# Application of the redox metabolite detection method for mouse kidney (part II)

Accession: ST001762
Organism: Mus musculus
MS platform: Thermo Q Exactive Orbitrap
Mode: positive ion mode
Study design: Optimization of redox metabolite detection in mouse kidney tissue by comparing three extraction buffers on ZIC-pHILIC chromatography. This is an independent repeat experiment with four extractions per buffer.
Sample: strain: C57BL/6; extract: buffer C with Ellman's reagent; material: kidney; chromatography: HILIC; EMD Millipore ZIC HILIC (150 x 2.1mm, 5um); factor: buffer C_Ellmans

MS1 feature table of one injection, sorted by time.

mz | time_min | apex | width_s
404.076 | 3.61 | 1.0e5 | 25
446.227 | 3.61 | 9.5e4 | 16
242.113 | 3.61 | 9.0e4 | 23
730.166 | 3.61 | 8.4e4 | 6
364.196 | 3.61 | 7.7e4 | 19
380.242 | 3.61 | 7.7e4 | 16
845.181 | 3.61 | 6.9e4 | 25
81.730 | 3.61 | 5.7e4 | 6
286.103 | 3.64 | 2.1e5 | 16
266.125 | 3.64 | 1.3e5 | 22
114.128 | 3.64 | 1.1e5 | 16
259.092 | 3.64 | 7.3e4 | 12
160.133 | 3.66 | 5.8e5 | 17
101.071 | 3.66 | 5.5e5 | 20
149.071 | 3.66 | 1.8e5 | 19
222.079 | 3.66 | 1.4e5 | 25
320.142 | 3.66 | 1.2e5 | 19
230.140 | 3.66 | 9.7e4 | 30
473.320 | 3.66 | 7.5e4 | 14
169.061 | 3.69 | 2.0e5 | 22
413.137 | 3.69 | 1.8e5 | 30
151.061 | 3.69 | 1.7e5 | 17
135.080 | 3.69 | 9.8e4 | 28
420.955 | 3.71 | 5.9e5 | 65
377.145 | 3.71 | 5.6e5 | 20
240.069 | 3.71 | 3.1e5 | 16
174.076 | 3.71 | 2.9e5 | 25
201.087 | 3.71 | 9.7e4 | 20
221.096 | 3.71 | 8.4e4 | 25
142.086 | 3.74 | 3.1e5 | 17
297.144 | 3.74 | 2.4e5 | 33
320.294 | 3.74 | 8.5e4 | 22
354.177 | 3.74 | 8.0e4 | 13
231.134 | 3.76 | 2.0e5 | 28
121.966 | 3.76 | 5.8e4 | 12
127.087 | 3.78 | 3.8e5 | 17
158.118 | 3.78 | 8.7e4 | 22
180.159 | 3.78 | 7.1e4 | 17
209.054 | 3.78 | 6.7e4 | 9
85.028 | 3.78 | 6.6e4 | 17
113.071 | 3.81 | 5.7e5 | 17
232.142 | 3.81 | 1.4e5 | 17
378.150 | 3.81 | 9.3e4 | 22
203.103 | 3.81 | 8.5e4 | 16
491.983 | 3.83 | 4.9e5 | 52
332.206 | 3.83 | 9.6e4 | 14
252.034 | 3.83 | 7.3e4 | 7
182.190 | 3.83 | 6.3e4 | 14
438.378 | 3.83 | 6.2e4 | 12
240.101 | 3.86 | 3.8e5 | 14
818.931 | 3.86 | 1.4e5 | 61
168.066 | 3.86 | 1.3e5 | 20
475.952 | 3.86 | 1.2e5 | 41
235.007 | 3.86 | 9.8e4 | 10
233.174 | 3.86 | 8.0e4 | 12
312.130 | 3.86 | 7.8e4 | 13
215.158 | 3.86 | 6.5e4 | 10
131.034 | 3.88 | 5.6e5 | 16
215.066 | 3.88 | 3.6e5 | 25
134.060 | 3.88 | 8.7e4 | 16
157.134 | 3.88 | 6.3e4 | 19
118.123 | 3.90 | 2.6e5 | 20
143.107 | 3.90 | 1.4e5 | 65
236.113 | 3.90 | 9.7e4 | 41
357.283 | 3.90 | 9.6e4 | 17
261.242 | 3.90 | 7.1e4 | 22
90.659 | 3.90 | 5.9e4 | 19
758.222 | 3.90 | 5.8e4 | 14
143.081 | 3.95 | 2.9e5 | 19
463.147 | 3.95 | 1.0e5 | 127
149.117 | 3.95 | 6.5e4 | 13
379.972 | 3.98 | 2.6e5 | 26
261.144 | 3.98 | 1.4e5 | 25
269.160 | 3.98 | 1.0e5 | 36
136.105 | 3.98 | 8.3e4 | 26
151.116 | 3.98 | 7.3e4 | 16
116.071 | 3.98 | 5.8e4 | 22
113.035 | 4.00 | 1.1e5 | 12
226.098 | 4.00 | 8.7e4 | 26
160.120 | 4.00 | 7.7e4 | 29
832.905 | 4.00 | 7.1e4 | 20
413.952 | 4.02 | 3.2e5 | 25
213.087 | 4.02 | 2.6e5 | 52
200.237 | 4.02 | 1.7e5 | 17
259.081 | 4.02 | 1.3e5 | 30
90.108 | 4.02 | 9.1e4 | 20
90.107 | 4.02 | 8.7e4 | 23
73.065 | 4.02 | 8.2e4 | 27
399.347 | 4.02 | 8.1e4 | 36
157.122 | 4.02 | 7.6e4 | 39
252.997 | 4.02 | 6.8e4 | 23
212.103 | 4.05 | 2.4e5 | 29
830.906 | 4.05 | 1.7e5 | 67
380.964 | 4.05 | 1.5e5 | 26
103.751 | 4.05 | 6.9e4 | 25
417.997 | 4.07 | 5.5e5 | 27
444.032 | 4.07 | 4.2e5 | 32
103.500 | 4.07 | 3.8e5 | 29
413.775 | 4.07 | 3.8e5 | 9
89.997 | 4.07 | 3.0e5 | 25
89.995 | 4.07 | 2.0e5 | 23
350.986 | 4.07 | 1.6e5 | 25
268.218 | 4.07 | 9.0e4 | 9
135.102 | 4.10 | 8.3e5 | 25
413.781 | 4.10 | 4.0e5 | 16
120.089 | 4.10 | 9.4e4 | 23
268.076 | 4.10 | 8.5e4 | 10
127.075 | 4.10 | 8.4e4 | 29
220.177 | 4.10 | 8.2e4 | 12
155.045 | 4.12 | 1.4e5 | 19
139.123 | 4.12 | 8.1e4 | 29
102.091 | 4.12 | 6.5e4 | 23
414.228 | 4.14 | 3.3e5 | 23
282.221 | 4.14 | 1.0e5 | 94
98.984 | 4.14 | 7.6e4 | 13
276.180 | 4.17 | 3.9e5 | 25
396.980 | 4.17 | 2.3e5 | 20
82.315 | 4.17 | 7.2e4 | 14
268.119 | 4.19 | 6.3e5 | 22
294.100 | 4.19 | 4.5e5 | 22
268.116 | 4.19 | 2.6e5 | 23
383.995 | 4.19 | 1.1e5 | 17
285.072 | 4.19 | 9.0e4 | 13
197.128 | 4.19 | 8.7e4 | 19
230.066 | 4.19 | 7.6e4 | 9
268.127 | 4.22 | 1.4e5 | 13
251.077 | 4.22 | 1.3e5 | 23
346.222 | 4.22 | 1.1e5 | 51
121.966 | 4.22 | 9.6e4 | 13
285.054 | 4.22 | 8.9e4 | 16
268.222 | 4.24 | 1.4e5 | 22
276.071 | 4.24 | 1.1e5 | 30
271.111 | 4.24 | 9.3e4 | 20
252.997 | 4.24 | 8.4e4 | 22
191.048 | 4.27 | 2.3e5 | 13
372.077 | 4.27 | 2.0e5 | 17
293.104 | 4.27 | 1.3e5 | 19
606.016 | 4.27 | 1.1e5 | 7
488.358 | 4.27 | 6.8e4 | 20
268.072 | 4.27 | 6.4e4 | 7
268.153 | 4.27 | 6.0e4 | 7
172.060 | 4.29 | 3.4e5 | 25
139.112 | 4.29 | 1.3e5 | 42
235.913 | 4.29 | 1.0e5 | 7
730.167 | 4.29 | 9.1e4 | 10
118.086 | 4.29 | 6.8e4 | 25
219.134 | 4.31 | 6.8e5 | 36
264.107 | 4.31 | 5.4e5 | 13
736.576 | 4.31 | 3.1e5 | 54
340.103 | 4.31 | 1.8e5 | 15
447.347 | 4.31 | 1.7e5 | 129
367.005 | 4.31 | 1.1e5 | 17
233.915 | 4.31 | 1.1e5 | 55
744.590 | 4.31 | 1.0e5 | 58
731.606 | 4.31 | 9.9e4 | 36
756.553 | 4.31 | 9.5e4 | 32
778.574 | 4.31 | 9.5e4 | 28
294.136 | 4.31 | 9.3e4 | 15
830.569 | 4.31 | 9.1e4 | 28
576.410 | 4.31 | 8.9e4 | 13
837.619 | 4.31 | 8.9e4 | 22
526.249 | 4.31 | 8.8e4 | 16
724.527 | 4.31 | 8.2e4 | 10
160.097 | 4.31 | 8.1e4 | 16
706.537 | 4.31 | 8.1e4 | 29
127.112 | 4.31 | 6.8e4 | 32
158.081 | 4.31 | 6.4e4 | 15
206.048 | 4.31 | 6.2e4 | 7
173.056 | 4.31 | 5.7e4 | 28
186.076 | 4.34 | 2.8e5 | 32
311.164 | 4.34 | 2.6e5 | 73
517.429 | 4.34 | 1.9e5 | 86
627.997 | 4.34 | 1.8e5 | 10
229.957 | 4.34 | 1.8e5 | 17
220.129 | 4.34 | 1.7e5 | 12
90.548 | 4.34 | 1.7e5 | 59
262.176 | 4.34 | 1.7e5 | 13
475.953 | 4.34 | 1.6e5 | 29
240.142 | 4.34 | 1.5e5 | 54
355.005 | 4.34 | 1.4e5 | 17
489.398 | 4.34 | 1.4e5 | 54
816.590 | 4.34 | 1.3e5 | 17
832.585 | 4.34 | 1.3e5 | 50
90.546 | 4.34 | 1.2e5 | 67
665.290 | 4.34 | 1.2e5 | 44
220.104 | 4.34 | 8.9e4 | 16
741.526 | 4.34 | 7.9e4 | 26
380.242 | 4.34 | 7.4e4 | 41
764.615 | 4.34 | 5.7e4 | 15
257.989 | 4.36 | 2.2e5 | 15
234.133 | 4.36 | 1.9e5 | 23
343.114 | 4.36 | 1.8e5 | 20
243.061 | 4.36 | 1.2e5 | 19
421.960 | 4.36 | 1.2e5 | 17
780.770 | 4.36 | 1.1e5 | 38
789.619 | 4.36 | 1.0e5 | 52
170.045 | 4.36 | 8.6e4 | 34
684.204 | 4.36 | 8.3e4 | 25
790.537 | 4.36 | 7.1e4 | 36
318.202 | 4.36 | 6.7e4 | 12
820.620 | 4.39 | 1.3e5 | 48
258.109 | 4.39 | 9.7e4 | 15
785.652 | 4.39 | 9.4e4 | 50
764.522 | 4.39 | 9.1e4 | 38
383.048 | 4.39 | 8.4e4 | 12
199.108 | 4.39 | 8.0e4 | 13
903.820 | 4.39 | 6.1e4 | 16
171.076 | 4.41 | 6.5e5 | 22
202.107 | 4.41 | 4.5e5 | 17
488.395 | 4.41 | 3.9e5 | 64
787.605 | 4.41 | 3.4e5 | 47
273.144 | 4.41 | 3.3e5 | 13
818.606 | 4.41 | 2.7e5 | 35
785.589 | 4.41 | 2.2e5 | 28
246.114 | 4.41 | 2.2e5 | 15
265.175 | 4.41 | 1.4e5 | 16
525.375 | 4.41 | 1.4e5 | 38
324.092 | 4.41 | 1.2e5 | 17
347.102 | 4.41 | 9.6e4 | 22
211.947 | 4.41 | 9.0e4 | 13
384.086 | 4.41 | 9.0e4 | 15
188.092 | 4.41 | 8.6e4 | 19
78.174 | 4.41 | 8.4e4 | 26
89.618 | 4.41 | 8.1e4 | 28
90.055 | 4.41 | 7.8e4 | 19
812.544 | 4.41 | 7.6e4 | 19
81.618 | 4.41 | 6.8e4 | 15
232.169 | 4.41 | 6.7e4 | 23
112.051 | 4.41 | 6.3e4 | 16
748.527 | 4.41 | 6.3e4 | 15
130.050 | 4.43 | 7.3e5 | 19
271.092 | 4.43 | 4.4e5 | 20
177.106 | 4.43 | 4.2e5 | 31
157.170 | 4.43 | 3.0e5 | 41
360.213 | 4.43 | 2.2e5 | 28
184.097 | 4.43 | 1.7e5 | 16
204.087 | 4.43 | 1.5e5 | 54
259.201 | 4.43 | 1.4e5 | 28
160.079 | 4.43 | 1.4e5 | 25
496.939 | 4.43 | 1.3e5 | 48
366.141 | 4.43 | 1.2e5 | 22
316.150 | 4.43 | 1.2e5 | 19
293.207 | 4.43 | 1.2e5 | 12
394.016 | 4.43 | 1.1e5 | 13
747.609 | 4.43 | 1.0e5 | 54
815.697 | 4.43 | 1.0e5 | 52
192.087 | 4.43 | 1.0e5 | 39
369.150 | 4.43 | 9.6e4 | 16
812.671 | 4.43 | 9.3e4 | 22
766.573 | 4.43 | 9.3e4 | 38
240.170 | 4.43 | 8.9e4 | 16
291.172 | 4.43 | 8.1e4 | 16
277.019 | 4.43 | 7.7e4 | 12
399.347 | 4.43 | 7.7e4 | 25
904.830 | 4.43 | 6.7e4 | 38
180.102 | 4.43 | 6.3e4 | 17
127.039 | 4.43 | 5.9e4 | 15
242.099 | 4.46 | 4.1e5 | 19
381.188 | 4.46 | 1.2e5 | 25
136.105 | 4.46 | 1.0e5 | 52
876.801 | 4.46 | 9.5e4 | 61
177.095 | 4.46 | 9.0e4 | 22
116.107 | 4.46 | 8.3e4 | 25
143.081 | 4.48 | 7.2e5 | 20
136.058 | 4.48 | 1.9e5 | 15
819.610 | 4.48 | 1.6e5 | 29
136.067 | 4.48 | 1.6e5 | 13
112.039 | 4.48 | 1.4e5 | 20
177.148 | 4.48 | 7.8e4 | 51
769.593 | 4.48 | 7.6e4 | 23
123.117 | 4.48 | 6.6e4 | 22
311.037 | 4.48 | 5.9e4 | 13
215.103 | 4.51 | 1.6e5 | 29
137.059 | 4.53 | 5.6e5 | 20
261.242 | 4.53 | 9.2e4 | 35
382.207 | 4.53 | 8.5e4 | 31
209.059 | 4.56 | 7.1e5 | 34
439.064 | 4.56 | 2.4e5 | 28
474.010 | 4.56 | 1.6e5 | 35
780.269 | 4.56 | 1.5e5 | 34
215.139 | 4.56 | 1.1e5 | 50
248.113 | 4.56 | 5.9e4 | 10
334.113 | 4.58 | 6.1e5 | 19
203.103 | 4.58 | 3.0e5 | 26
246.144 | 4.58 | 3.0e5 | 35
376.096 | 4.58 | 2.7e5 | 22
297.181 | 4.58 | 2.4e5 | 28
460.042 | 4.58 | 2.2e5 | 23
119.035 | 4.58 | 1.8e5 | 19
139.042 | 4.58 | 8.1e4 | 15
115.075 | 4.58 | 7.5e4 | 49
160.120 | 4.58 | 6.1e4 | 29
136.068 | 4.60 | 1.4e5 | 9
250.038 | 4.60 | 1.0e5 | 33
149.014 | 4.60 | 8.7e4 | 52
180.159 | 4.60 | 7.2e4 | 29
154.086 | 4.60 | 5.7e4 | 12
173.092 | 4.63 | 3.2e5 | 20
134.027 | 4.63 | 2.5e5 | 20
217.082 | 4.63 | 1.2e5 | 26
218.066 | 4.63 | 1.2e5 | 22
285.200 | 4.63 | 9.0e4 | 67
874.784 | 4.63 | 7.3e4 | 20
193.064 | 4.63 | 5.8e4 | 16
138.055 | 4.65 | 1.4e5 | 22
281.134 | 4.65 | 1.3e5 | 16
345.087 | 4.65 | 1.3e5 | 22
466.908 | 4.65 | 1.1e5 | 41
412.081 | 4.65 | 1.0e5 | 36
203.184 | 4.65 | 8.6e4 | 20
456.917 | 4.65 | 7.9e4 | 29
782.962 | 4.65 | 7.6e4 | 20
240.134 | 4.65 | 7.5e4 | 16
364.990 | 4.65 | 6.9e4 | 22
101.060 | 4.65 | 6.5e4 | 13
853.892 | 4.65 | 6.3e4 | 23
903.820 | 4.65 | 6.3e4 | 19
492.405 | 4.65 | 6.3e4 | 15
115.087 | 4.65 | 5.8e4 | 12
168.066 | 4.65 | 5.8e4 | 20
182.030 | 4.68 | 5.2e5 | 19
497.343 | 4.68 | 2.5e5 | 42
600.016 | 4.68 | 2.4e5 | 35
412.164 | 4.68 | 1.8e5 | 23
450.933 | 4.68 | 1.6e5 | 29
253.103 | 4.68 | 1.6e5 | 19
214.091 | 4.68 | 1.6e5 | 67
242.222 | 4.68 | 1.6e5 | 63
194.048 | 4.68 | 1.4e5 | 18
572.489 | 4.68 | 1.2e5 | 83
522.356 | 4.68 | 1.1e5 | 44
335.117 | 4.68 | 8.4e4 | 16
482.361 | 4.68 | 7.4e4 | 20
200.055 | 4.68 | 6.8e4 | 19
278.269 | 4.68 | 6.7e4 | 18
78.174 | 4.68 | 6.6e4 | 9
120.089 | 4.68 | 6.2e4 | 10
250.111 | 4.70 | 2.1e5 | 20
115.063 | 4.70 | 1.4e5 | 18
146.081 | 4.70 | 1.3e5 | 29
164.038 | 4.70 | 1.2e5 | 25
392.288 | 4.70 | 1.2e5 | 98
156.066 | 4.70 | 1.1e5 | 51
86.060 | 4.70 | 9.6e4 | 54
206.048 | 4.70 | 8.4e4 | 16
351.010 | 4.70 | 6.1e4 | 26
278.087 | 4.70 | 5.6e4 | 12
382.034 | 4.73 | 2.8e5 | 28
218.134 | 4.73 | 2.2e5 | 15
175.107 | 4.73 | 1.6e5 | 29
403.233 | 4.73 | 1.4e5 | 66
218.128 | 4.73 | 1.1e5 | 22
132.065 | 4.73 | 7.3e4 | 36
854.888 | 4.73 | 6.7e4 | 12
85.028 | 4.73 | 6.7e4 | 10
337.031 | 4.75 | 5.4e5 | 76
285.155 | 4.75 | 2.5e5 | 29
156.029 | 4.75 | 2.3e5 | 28
237.090 | 4.75 | 8.6e4 | 25
335.015 | 4.75 | 8.3e4 | 44
304.066 | 4.75 | 7.4e4 | 15
224.076 | 4.75 | 7.1e4 | 18
123.117 | 4.75 | 6.2e4 | 15
226.082 | 4.78 | 7.2e5 | 20
303.045 | 4.78 | 3.7e5 | 34
379.238 | 4.78 | 2.5e5 | 71
213.098 | 4.78 | 2.1e5 | 63
245.149 | 4.78 | 1.8e5 | 44
188.055 | 4.78 | 1.1e5 | 52
167.107 | 4.78 | 8.2e4 | 44
129.066 | 4.78 | 8.1e4 | 20
408.971 | 4.78 | 7.2e4 | 16
698.024 | 4.78 | 6.8e4 | 15
180.102 | 4.78 | 5.9e4 | 9
200.164 | 4.80 | 1.9e5 | 102
434.146 | 4.80 | 1.4e5 | 23
298.114 | 4.82 | 3.8e5 | 22
206.066 | 4.82 | 3.6e5 | 36
146.117 | 4.82 | 3.1e5 | 20
457.221 | 4.82 | 2.2e5 | 25
663.032 | 4.82 | 1.3e5 | 13
317.149 | 4.82 | 1.0e5 | 45
112.051 | 4.82 | 9.5e4 | 19
121.966 | 4.82 | 9.4e4 | 61
212.212 | 4.82 | 8.3e4 | 82
116.071 | 4.82 | 8.2e4 | 52
117.102 | 4.82 | 7.8e4 | 18
122.087 | 4.82 | 6.2e4 | 12
212.103 | 4.82 | 6.0e4 | 16
601.019 | 4.82 | 5.7e4 | 29
836.916 | 4.85 | 4.4e5 | 60
166.093 | 4.85 | 3.5e5 | 16
131.049 | 4.85 | 3.1e5 | 19
562.059 | 4.85 | 2.9e5 | 13
194.085 | 4.85 | 2.5e5 | 60
168.090 | 4.85 | 2.0e5 | 20
697.022 | 4.85 | 1.8e5 | 31
174.076 | 4.85 | 1.5e5 | 41
120.076 | 4.85 | 1.3e5 | 18
415.098 | 4.85 | 1.3e5 | 34
